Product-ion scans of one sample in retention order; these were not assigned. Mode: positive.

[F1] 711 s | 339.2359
(59.0637,100)
(339.2311,44)
(60.0832,30)
(296.9570,23)
(320.9523,20)
(60.0687,19)
(61.0852,14)
(102.1287,10)
(256.1464,10)
(149.0180,10)
(177.0058,6)
(196.0634,5)
(274.9757,4)
(114.9564,3)
(89.1161,3)
(84.0822,3)

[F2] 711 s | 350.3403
(350.3413,100)
(339.1444,13)
(339.2697,12)
(339.1613,11)
(339.2374,11)
(339.3521,9)
(88.1137,7)
(287.8942,7)
(333.3042,7)
(339.2097,6)
(127.0841,5)
(296.9481,4)
(320.9503,3)
(339.3259,3)
(113.0591,3)
(232.9402,2)
(315.1930,2)
(69.0739,2)

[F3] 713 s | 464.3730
(413.2671,100)
(74.0982,21)
(415.2124,16)
(464.3770,14)
(432.2816,7)
(301.1405,5)
(154.1201,5)
(432.2526,5)
(350.3410,2)
(415.2629,2)
(390.9546,1)
(281.1287,1)

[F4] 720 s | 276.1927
(234.1848,100)
(276.1963,81)
(220.1331,18)
(233.1903,18)
(176.0222,12)
(161.0940,11)
(217.1584,11)
(177.1275,8)
(164.0733,7)
(178.1218,6)
(218.1525,6)
(217.0482,5)
(259.1714,4)
(158.0155,4)
(128.9546,4)
(193.1001,3)
(136.0759,3)
(191.0324,3)

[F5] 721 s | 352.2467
(74.0977,100)
(352.2475,40)
(234.1857,13)
(276.1960,11)
(335.2057,2)
(220.1333,2)
(233.1906,2)
(279.0908,2)
(59.0628,2)
(149.0204,1)
(88.1137,1)
(276.1336,1)
(217.1599,1)
(279.1632,1)
(177.1264,1)
(87.0461,1)
(115.0728,1)
(178.1229,1)

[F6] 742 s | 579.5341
(301.1414,100)
(579.5339,13)

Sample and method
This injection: run type: pooled QC
Project: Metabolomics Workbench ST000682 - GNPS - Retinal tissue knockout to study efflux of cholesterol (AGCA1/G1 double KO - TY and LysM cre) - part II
